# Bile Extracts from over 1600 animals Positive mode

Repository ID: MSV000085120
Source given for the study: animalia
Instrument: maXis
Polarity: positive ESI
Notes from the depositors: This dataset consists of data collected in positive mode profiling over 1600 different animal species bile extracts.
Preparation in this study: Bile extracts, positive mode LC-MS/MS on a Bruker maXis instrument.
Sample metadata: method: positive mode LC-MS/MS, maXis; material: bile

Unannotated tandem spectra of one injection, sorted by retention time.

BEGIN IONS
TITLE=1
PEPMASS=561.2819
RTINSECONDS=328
142.940 100
144.937 3
148.009 3
160.943 4
246.197 3
268.936 2
284.099 3
303.150 3
384.099 3
384.290 3
441.315 3
441.349 6
442.337 3
561.274 26
END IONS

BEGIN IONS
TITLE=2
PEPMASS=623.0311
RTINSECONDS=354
125.992 5
204.977 6
269.942 4
270.974 4
287.950 5
289.937 6
291.935 5
311.949 5
329.950 5
331.960 8
333.952 6
349.960 5
351.959 15
393.968 18
394.970 5
395.970 5
413.975 19
415.974 14
455.983 17
457.989 7
475.995 26
477.991 40
478.992 8
540.006 100
541.010 11
558.018 36
602.022 5
623.032 99
END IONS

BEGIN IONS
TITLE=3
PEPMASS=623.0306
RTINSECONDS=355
125.991 5
269.939 6
287.951 7
289.947 7
290.928 5
291.940 5
329.960 5
331.958 16
333.947 5
349.969 4
351.957 8
352.950 6
353.958 5
373.966 4
391.975 4
393.969 24
413.976 13
415.973 9
455.987 18
457.982 8
475.994 25
477.992 41
478.986 6
540.009 100
541.014 15
558.016 29
559.023 5
623.035 83
END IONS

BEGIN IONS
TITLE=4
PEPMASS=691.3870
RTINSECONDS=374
243.102 3
349.237 24
364.969 2
365.041 4
365.136 100
366.136 18
367.146 2
END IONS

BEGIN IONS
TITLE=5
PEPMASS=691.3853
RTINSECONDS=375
134.996 4
184.079 6
185.073 4
306.282 3
349.229 17
350.238 7
351.203 3
351.247 3
365.136 100
366.141 20
367.140 4
389.203 3
390.707 3
END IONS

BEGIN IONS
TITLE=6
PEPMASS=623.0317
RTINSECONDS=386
185.950 5
267.946 4
269.946 4
287.953 6
289.942 9
290.934 5
291.938 5
311.949 5
329.966 5
331.949 14
351.962 11
353.952 5
393.971 22
395.966 6
411.994 5
413.976 19
415.973 14
455.987 20
457.980 8
475.994 25
477.986 41
478.961 4
478.986 5
540.010 100
541.001 11
558.019 33
559.007 5
623.032 78
END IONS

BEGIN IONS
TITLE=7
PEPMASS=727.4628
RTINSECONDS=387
113.057 3
135.009 4
158.963 6
172.073 3
184.069 8
260.938 3
301.132 5
359.156 3
373.239 5
395.277 5
447.214 3
461.104 3
487.270 3
526.294 3
546.363 5
666.476 5
727.466 100
END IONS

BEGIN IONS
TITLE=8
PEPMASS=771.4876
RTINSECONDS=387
152.077 5
184.036 5
184.066 21
200.955 7
226.950 10
342.315 5
362.933 5
365.178 5
393.198 6
443.263 5
496.931 7
533.103 5
641.299 5
771.483 100
END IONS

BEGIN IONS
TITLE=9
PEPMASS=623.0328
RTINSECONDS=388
204.977 5
269.932 5
274.933 5
287.944 4
289.943 8
290.933 5
291.941 6
329.959 6
331.959 13
349.966 6
351.966 14
353.953 6
354.933 4
391.980 7
393.971 32
413.977 14
415.967 13
416.959 5
455.986 22
457.993 7
475.992 24
477.989 44
478.981 6
540.006 100
541.013 16
558.016 37
559.029 5
623.034 92
END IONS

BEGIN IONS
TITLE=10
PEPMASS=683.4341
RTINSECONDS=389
104.099 3
149.013 5
184.071 3
251.174 3
338.289 3
373.233 6
477.238 3
487.202 5
487.289 10
488.316 3
560.257 4
683.430 100
END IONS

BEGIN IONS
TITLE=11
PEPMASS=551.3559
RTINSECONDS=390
104.086 2
104.109 13
105.113 2
125.001 3
166.162 2
184.076 77
185.077 4
259.117 3
278.896 2
287.140 3
308.123 2
331.182 2
331.218 2
363.192 2
367.305 2
448.171 2
465.239 7
505.144 2
532.379 2
551.354 100
END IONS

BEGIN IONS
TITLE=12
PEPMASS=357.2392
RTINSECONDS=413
97.054 4
101.043 4
107.088 4
110.101 6
111.119 4
119.052 7
121.091 5
123.117 7
149.135 7
179.114 4
297.164 3
333.283 3
355.281 100
END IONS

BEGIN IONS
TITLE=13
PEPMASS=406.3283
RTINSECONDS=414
134.019 3
142.084 3
167.108 3
171.116 3
184.074 12
264.263 5
406.328 100
END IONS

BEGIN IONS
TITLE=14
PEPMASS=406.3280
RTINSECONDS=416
135.000 3
184.073 8
209.095 3
271.025 3
303.173 3
314.200 2
374.294 3
387.283 2
404.291 3
406.326 100
END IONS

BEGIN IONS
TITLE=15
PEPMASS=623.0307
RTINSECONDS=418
125.992 4
248.982 4
269.941 4
274.933 4
287.949 5
289.947 7
291.935 4
292.917 4
329.958 6
331.953 11
333.951 8
351.959 10
352.944 4
353.945 5
393.968 24
413.971 14
415.931 6
415.967 11
455.989 18
457.986 10
475.997 23
477.993 36
478.990 7
539.884 5
540.007 95
541.010 12
558.012 32
623.034 100
END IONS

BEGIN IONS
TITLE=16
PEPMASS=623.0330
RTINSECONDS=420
125.995 5
204.974 4
245.935 4
289.942 7
290.925 5
291.930 5
311.946 4
329.958 7
331.952 14
351.964 9
353.945 5
354.945 6
373.973 4
391.980 4
393.968 22
413.976 12
415.976 16
455.988 24
457.986 5
475.992 22
477.989 37
478.984 7
539.922 11
540.006 100
541.004 12
558.013 28
559.021 6
623.030 87
END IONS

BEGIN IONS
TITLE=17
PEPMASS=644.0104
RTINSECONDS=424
195.935 5
248.952 5
286.986 5
331.220 100
332.222 36
333.214 13
333.261 6
333.286 6
363.260 8
368.275 5
531.255 7
END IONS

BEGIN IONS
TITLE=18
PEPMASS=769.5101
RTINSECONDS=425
118.076 2
133.094 2
135.004 3
136.004 2
140.076 2
166.159 2
184.057 2
184.076 5
200.960 3
226.897 2
226.957 3
242.852 2
325.122 2
325.220 2
377.239 2
387.240 2
437.179 3
475.010 2
650.334 2
765.534 4
766.521 2
769.509 100
END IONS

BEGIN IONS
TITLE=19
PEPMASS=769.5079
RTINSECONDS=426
121.019 2
135.004 4
184.073 10
185.095 2
302.143 2
393.287 2
437.202 4
441.276 3
441.309 2
562.463 2
769.510 100
END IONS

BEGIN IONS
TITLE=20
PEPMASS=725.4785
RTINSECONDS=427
134.998 1
146.985 3
158.973 1
184.083 2
268.160 1
298.027 2
299.122 1
308.306 2
331.225 2
359.110 2
359.145 1
365.272 3
367.272 2
388.266 1
403.252 1
411.223 1
417.307 2
542.432 1
542.495 2
650.320 1
666.378 1
666.495 2
722.513 4
725.481 100
END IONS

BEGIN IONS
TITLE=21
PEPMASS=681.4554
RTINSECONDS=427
110.105 1
128.962 1
135.004 2
184.072 2
197.029 1
200.954 2
347.167 1
347.255 2
349.039 2
353.266 21
354.256 3
359.146 5
359.256 2
363.234 2
374.305 2
378.330 2
677.486 2
678.447 3
678.489 5
679.473 3
681.450 100
END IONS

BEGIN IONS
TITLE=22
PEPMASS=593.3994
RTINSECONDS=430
175.162 2
184.072 2
215.099 1
267.115 1
287.150 2
331.176 1
393.309 1
465.216 2
465.246 3
590.402 2
590.449 4
591.426 2
593.403 100
END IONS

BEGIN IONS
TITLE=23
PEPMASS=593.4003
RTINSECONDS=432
156.073 1
171.074 2
184.072 9
199.082 1
205.166 1
287.131 2
309.193 2
311.225 1
311.273 2
425.218 1
590.405 2
590.441 3
591.368 1
593.400 100
END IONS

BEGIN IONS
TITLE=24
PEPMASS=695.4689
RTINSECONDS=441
128.911 4
226.953 11
359.145 12
413.273 9
693.316 5
695.465 100
END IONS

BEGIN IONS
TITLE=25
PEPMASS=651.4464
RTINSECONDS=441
122.103 5
167.037 9
174.940 6
174.959 8
184.075 23
200.945 5
205.039 5
226.953 6
244.974 6
262.947 5
270.968 9
274.093 6
305.209 5
357.179 12
357.240 10
358.197 6
359.160 5
379.278 5
651.447 100
END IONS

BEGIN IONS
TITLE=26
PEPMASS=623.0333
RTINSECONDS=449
269.933 6
287.949 4
288.934 4
289.946 10
290.013 4
290.935 5
291.942 6
331.951 22
333.954 6
351.958 11
352.951 4
353.949 6
393.971 26
395.966 6
413.980 17
415.965 10
416.956 4
455.989 16
457.983 7
475.991 25
477.993 39
478.971 6
540.008 100
541.016 9
558.024 30
559.009 4
602.030 5
623.030 80
END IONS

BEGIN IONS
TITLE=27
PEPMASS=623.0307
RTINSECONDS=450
125.994 8
269.938 6
287.937 5
289.941 8
290.928 7
291.934 10
331.953 17
349.965 7
351.951 17
373.973 6
391.982 5
393.974 34
395.967 9
413.975 18
415.969 14
455.980 17
457.986 10
475.935 5
475.984 22
477.991 40
478.982 7
496.002 5
539.866 5
540.001 100
541.008 10
558.019 31
559.023 6
623.033 89
END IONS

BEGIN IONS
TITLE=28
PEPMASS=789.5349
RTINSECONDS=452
104.110 4
124.999 8
135.004 12
184.076 100
185.076 5
200.944 10
219.129 4
222.064 4
226.951 12
242.939 8
244.986 6
310.931 5
336.944 4
377.051 4
451.951 5
475.190 5
524.942 4
530.845 4
789.534 58
END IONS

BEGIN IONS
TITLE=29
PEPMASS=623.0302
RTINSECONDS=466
135.002 5
269.936 6
287.947 6
289.941 8
290.929 5
291.938 7
310.316 7
329.958 5
331.951 14
333.947 6
351.950 10
353.954 7
373.969 9
393.973 25
395.969 6
413.969 11
415.967 15
455.987 21
456.994 5
457.977 8
475.995 24
477.987 45
478.992 8
494.006 5
540.010 100
541.013 11
558.016 37
623.031 76
END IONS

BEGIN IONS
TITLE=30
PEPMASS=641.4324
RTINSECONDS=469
226.956 3
233.080 3
244.982 6
301.223 3
304.972 4
317.135 4
331.226 3
332.291 100
333.292 25
359.147 5
368.900 3
641.423 4
END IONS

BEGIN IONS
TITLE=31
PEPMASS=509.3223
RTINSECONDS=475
256.274 6
259.277 5
283.266 6
299.154 31
300.133 7
300.162 14
314.124 11
314.185 100
315.191 21
316.183 4
393.160 5
507.311 7
509.329 26
END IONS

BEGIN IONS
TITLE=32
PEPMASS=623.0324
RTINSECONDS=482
204.974 10
226.956 6
245.922 6
269.937 10
270.002 5
289.932 9
291.936 5
329.955 6
331.957 20
351.963 15
371.968 6
391.977 7
393.975 22
411.984 9
413.900 5
413.971 23
415.972 20
455.991 25
457.971 10
475.945 7
475.995 27
477.992 41
496.007 6
540.008 100
541.005 10
558.013 34
559.025 7
623.031 87
END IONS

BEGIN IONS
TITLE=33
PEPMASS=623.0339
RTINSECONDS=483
140.067 5
168.004 5
269.938 9
287.918 5
287.946 7
289.944 11
291.929 6
329.955 5
331.947 14
333.953 7
349.961 11
351.960 9
353.953 8
373.956 7
393.971 17
395.958 8
413.976 16
415.973 26
416.967 6
455.990 26
475.992 22
477.991 43
540.005 100
541.009 10
557.925 7
558.018 23
559.022 9
623.029 67
END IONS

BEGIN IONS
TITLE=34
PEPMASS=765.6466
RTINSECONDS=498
158.964 7
184.075 14
200.957 3
226.953 11
286.975 2
301.144 3
360.222 4
360.322 100
361.266 5
361.324 23
362.327 5
365.371 2
427.271 12
427.338 2
428.264 3
429.292 4
429.327 2
431.377 3
432.333 2
END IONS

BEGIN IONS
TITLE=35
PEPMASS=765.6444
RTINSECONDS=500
146.978 3
155.863 3
158.970 6
175.035 3
184.075 8
184.890 3
185.891 2
200.952 3
218.923 2
226.952 22
271.097 3
294.935 3
298.017 2
359.155 3
360.321 100
361.260 3
361.319 12
362.332 3
363.294 3
384.250 3
427.287 14
428.287 7
429.321 4
763.528 2
END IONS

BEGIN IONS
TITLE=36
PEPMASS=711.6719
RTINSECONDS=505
359.141 5
360.251 2
360.321 28
361.327 7
374.337 100
375.340 29
376.343 3
528.469 2
END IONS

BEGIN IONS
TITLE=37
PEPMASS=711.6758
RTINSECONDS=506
359.148 7
360.322 27
361.325 7
374.236 3
374.337 100
375.280 3
375.341 22
376.345 4
528.469 4
652.463 2
END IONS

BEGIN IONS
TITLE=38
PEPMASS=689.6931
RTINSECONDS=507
125.000 3
158.967 3
183.999 3
184.074 100
185.077 10
186.078 2
198.189 4
200.957 6
216.916 6
226.960 6
240.213 3
282.259 2
352.356 26
352.806 3
353.242 2
353.283 3
353.362 4
361.309 2
END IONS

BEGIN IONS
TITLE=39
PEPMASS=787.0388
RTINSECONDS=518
123.115 6
125.003 6
135.001 6
184.074 100
200.955 13
201.148 5
208.000 6
226.959 20
277.207 9
310.881 8
310.927 22
336.944 6
337.273 6
362.940 9
378.823 7
378.919 26
443.762 5
446.800 6
446.902 31
459.331 19
512.934 5
514.891 8
583.873 5
630.796 6
722.561 8
755.286 7
785.535 6
787.044 12
END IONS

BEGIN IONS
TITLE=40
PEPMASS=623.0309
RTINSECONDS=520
125.991 13
158.966 17
200.958 8
216.921 10
226.948 19
274.933 8
289.950 15
290.928 18
291.942 7
331.952 12
351.961 13
352.951 8
371.969 10
373.962 13
393.972 40
413.981 18
415.978 11
455.986 21
457.978 8
475.988 21
477.990 45
478.977 11
540.003 79
541.008 11
557.992 23
558.026 26
602.014 10
623.031 100
END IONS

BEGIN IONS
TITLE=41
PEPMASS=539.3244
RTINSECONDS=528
135.002 6
168.007 3
200.952 81
201.960 3
226.914 3
226.954 7
243.294 3
256.263 5
282.288 4
283.272 6
284.263 5
284.298 4
311.289 5
336.930 4
398.022 3
413.253 4
460.340 3
539.327 100
END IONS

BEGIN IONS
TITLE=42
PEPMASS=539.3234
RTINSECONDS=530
107.086 4
134.005 5
158.962 4
200.913 9
200.954 100
256.262 8
274.261 5
311.297 4
336.933 4
357.858 4
484.285 5
514.845 4
539.321 85
END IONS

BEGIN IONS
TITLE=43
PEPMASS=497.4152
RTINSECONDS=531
158.962 16
184.891 4
226.952 17
346.782 2
497.416 100
END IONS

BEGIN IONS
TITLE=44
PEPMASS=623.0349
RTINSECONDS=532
158.964 19
200.959 10
216.920 25
226.952 24
229.955 9
232.909 9
245.932 10
248.981 10
287.950 12
289.947 12
294.932 11
311.934 9
329.958 10
331.966 18
351.968 10
393.960 23
413.942 10
413.977 25
415.968 21
455.975 10
475.993 23
477.927 9
477.996 64
540.005 89
541.013 12
558.022 39
621.477 10
623.032 100
END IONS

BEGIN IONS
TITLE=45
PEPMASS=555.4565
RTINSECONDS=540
156.942 2
158.966 7
184.891 2
200.956 4
208.169 2
216.924 9
218.919 2
226.950 5
284.918 2
313.182 3
553.266 2
553.353 2
553.528 2
555.461 100
END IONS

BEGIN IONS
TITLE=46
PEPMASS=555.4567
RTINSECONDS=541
148.007 1
158.964 5
167.104 2
200.950 5
216.926 7
226.950 11
553.350 3
553.456 2
555.458 100
END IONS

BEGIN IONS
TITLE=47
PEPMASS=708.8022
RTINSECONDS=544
158.964 12
164.921 7
174.958 10
190.919 6
200.904 6
200.953 100
216.922 24
226.954 23
232.913 12
234.908 6
242.854 8
242.933 11
270.963 6
300.903 7
310.930 7
312.829 7
336.924 26
368.888 10
378.911 7
705.483 6
END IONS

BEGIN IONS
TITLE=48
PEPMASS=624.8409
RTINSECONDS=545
158.967 11
190.966 3
200.948 7
216.923 11
226.946 9
248.980 2
306.954 2
311.946 3
329.939 3
331.961 3
338.335 2
353.956 3
354.941 3
393.973 6
413.987 4
455.982 2
457.996 2
475.993 4
476.992 3
477.985 8
478.980 3
493.999 3
540.006 17
541.006 3
558.010 6
560.251 2
622.028 100
623.030 25
END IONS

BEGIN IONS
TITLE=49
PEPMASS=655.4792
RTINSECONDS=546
97.105 8
158.963 11
200.954 21
216.892 5
216.926 20
218.928 6
226.953 27
244.984 13
249.920 6
258.917 5
262.960 5
297.269 8
317.211 32
318.155 7
327.231 7
339.292 5
366.954 6
373.243 8
376.253 6
376.321 6
378.886 5
584.494 5
655.483 100
END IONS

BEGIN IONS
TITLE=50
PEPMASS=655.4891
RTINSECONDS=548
135.007 7
153.055 4
158.968 9
166.931 5
200.953 16
201.953 4
216.924 10
226.917 4
226.949 14
244.978 12
248.884 5
258.934 4
316.843 4
317.207 16
318.215 7
339.284 5
373.236 8
386.873 5
401.330 4
655.485 100
END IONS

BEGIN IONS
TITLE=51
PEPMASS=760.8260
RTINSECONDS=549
158.936 7
158.965 26
162.055 9
200.953 19
216.921 38
218.921 17
226.953 100
270.966 6
275.122 6
294.932 8
295.957 5
336.911 9
352.741 6
352.811 6
352.903 27
354.920 6
362.933 12
394.883 5
404.924 6
420.814 6
420.848 10
420.898 11
422.895 7
429.995 6
697.479 7
757.640 11
758.536 7
END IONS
